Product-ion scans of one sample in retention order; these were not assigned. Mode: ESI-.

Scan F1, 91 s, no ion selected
{"m_z": [313.7,320.7,340.5,359.1,362.7,387.8,403.1,421.3,503.0,753.6],
 "i": [968,6450,3225,9999,1936,4838,6450,5161,2903,3225]}

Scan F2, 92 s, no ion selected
{"m_z": [300.7,357.8,418.8,427.6],
 "i": [3000,7001,9999,9999]}

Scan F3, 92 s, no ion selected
{"m_z": [302.5],
 "i": [9999]}

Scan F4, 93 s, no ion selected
{"m_z": [322.3,334.0,342.0,364.5,378.7,401.6,513.6],
 "i": [3254,2788,1859,465,2325,9999,2325]}

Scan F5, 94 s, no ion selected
{"m_z": [340.0,381.8,392.9,550.0],
 "i": [6664,7616,8095,9999]}

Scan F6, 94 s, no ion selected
{"m_z": [300.5,315.0,319.0,357.8,399.4,452.2,458.0,470.3,548.6],
 "i": [1333,9999,7997,6000,3999,3332,5331,1999,7997]}

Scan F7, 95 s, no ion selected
{"m_z": [302.4,341.3,358.7,386.0,418.1,426.0,439.3,477.6],
 "i": [7143,7856,9999,2856,4284,2856,2142,7143]}

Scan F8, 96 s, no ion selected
{"m_z": [334.8,366.3,387.6,398.0],
 "i": [1904,6664,2856,9999]}

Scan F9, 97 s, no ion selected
{"m_z": [314.7,323.0,362.0,405.7,451.4,531.3,545.5,586.0,718.0],
 "i": [1666,6664,2221,9999,6664,1666,1111,9999,8334]}

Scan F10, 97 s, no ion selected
{"m_z": [314.4,357.0,364.5,379.6,382.0,396.2,457.1],
 "i": [3635,9999,909,9091,2727,3635,9091]}

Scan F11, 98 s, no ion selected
{"m_z": [386.0,404.5,465.5,559.0],
 "i": [4443,6664,6664,9999]}

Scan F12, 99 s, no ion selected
{"m_z": [301.6,322.9,354.2,387.3,459.5,492.8,514.5,665.2],
 "i": [2942,9999,1471,4707,588,2353,1177,2353]}

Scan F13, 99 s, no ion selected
{"m_z": [302.3,315.4,324.0,338.5,358.2,379.8,398.2,403.6,411.8,456.6,505.4,557.6,575.0,625.7],
 "i": [1153,2307,1538,6152,9999,2693,5000,1922,1538,2307,4614,1922,3462,5771]}

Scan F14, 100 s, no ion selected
{"m_z": [322.0,326.4,345.2,359.7,432.0,513.5,548.0,646.0,762.7],
 "i": [9999,3889,8886,1666,5000,1111,4443,5000,3332]}

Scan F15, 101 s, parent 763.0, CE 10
{"m_z": [307.0,313.0,340.6,355.0,375.0,405.0,426.9,430.9,438.9,450.9,464.9,478.9,484.9,487.1,497.0,506.9,515.0,518.9,534.9,537.0,538.9,542.9,553.0,558.9,562.8,564.8,566.9,568.9,574.9,581.0,600.7,637.0,651.0,682.9,742.8,762.9],
 "i": [1500,1625,1875,4126,1374,3750,1875,2624,2250,4499,2250,3625,2375,1374,1500,2125,1500,4875,2250,1875,4126,1999,2250,2876,6122,1500,3125,3249,2749,4875,2624,1750,2624,1750,2250,9999]}

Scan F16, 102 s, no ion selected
{"m_z": [318.1,457.2,462.5,482.0],
 "i": [9999,7001,1000,1333]}

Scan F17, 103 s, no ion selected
{"m_z": [321.4,342.5,358.3,400.5],
 "i": [3750,1250,3750,9999]}

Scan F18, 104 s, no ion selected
{"m_z": [319.6,342.5,359.2,400.0,405.5,418.5,425.7],
 "i": [9999,2220,5556,2220,6664,5556,7773]}

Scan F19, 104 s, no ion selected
{"m_z": [300.4,404.7,413.2,490.4],
 "i": [5000,9999,8334,4167]}

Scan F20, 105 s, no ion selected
{"m_z": [314.7,339.0,367.0,468.0],
 "i": [1177,2353,9999,4118]}

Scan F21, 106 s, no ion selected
{"m_z": [359.0,371.9,379.6,401.2,470.0],
 "i": [9999,5331,7997,7997,2666]}

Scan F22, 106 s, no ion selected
{"m_z": [339.1,379.1,397.9,403.6],
 "i": [9584,9584,9999,3332]}

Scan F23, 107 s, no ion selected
{"m_z": [301.8,321.4,330.5,339.0,361.0,391.6,419.0,427.1],
 "i": [5239,2856,2856,9999,1904,4760,4284,2856]}

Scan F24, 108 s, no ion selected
{"m_z": [302.0,338.7,358.5,371.1,379.5,422.8,428.9,470.3,497.1],
 "i": [1025,1154,9999,1538,769,1025,1538,384,3332]}

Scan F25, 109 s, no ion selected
{"m_z": [302.5,314.2,322.6,343.3,358.4,433.2,449.0,456.0,586.6],
 "i": [1428,2500,2142,9999,3928,5000,3215,4284,2142]}

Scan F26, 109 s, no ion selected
{"m_z": [342.2,359.2,402.2,438.0,511.0,561.1],
 "i": [9999,4231,7309,1538,3076,2693]}

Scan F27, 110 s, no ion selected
{"m_z": [302.5,345.0,352.5,359.0,367.0,373.5,383.0,387.5,404.0,418.0,453.0,473.7,806.5],
 "i": [741,5927,4443,4814,5556,9999,1482,1482,4443,2964,4443,1111,741]}

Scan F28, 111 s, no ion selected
{"m_z": [315.3,324.0,341.5,359.5,376.2,406.8,420.0,430.3,443.4,460.5,529.4],
 "i": [6074,1428,4284,9999,5361,1786,4284,7499,4284,2500,2142]}

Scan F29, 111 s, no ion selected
{"m_z": [303.4,319.2,358.9,370.6,382.9,406.4,414.7,431.4,448.2,479.9,491.4,509.5,532.3],
 "i": [5200,3200,9999,1400,3601,1999,4199,1200,2800,4799,1000,400,1200]}

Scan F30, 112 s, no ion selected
{"m_z": [319.7,334.0,345.5,353.6,379.4,388.3,398.4,406.6,442.5,580.9,832.0],
 "i": [9999,3103,5517,2413,2069,1034,6894,4138,690,4826,3103]}

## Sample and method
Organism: Mus musculus
MS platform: ABI Sciex 5500 QTrap
Material: embryonic eye lens
Method: precursor scan 255, negative mode, C18
Time: embryonic day 18.5
Genotype: Gpx4 knockout
Sample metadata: sample source: Eye lens tissue; chromatography: Reversed phase; Thermo Accucore C18 (100 x 4.6mm, 2um)
Title: Deficiency in glutathione peroxidase 4 (GPX4) results in abnormal lens development and newborn cataract
Repository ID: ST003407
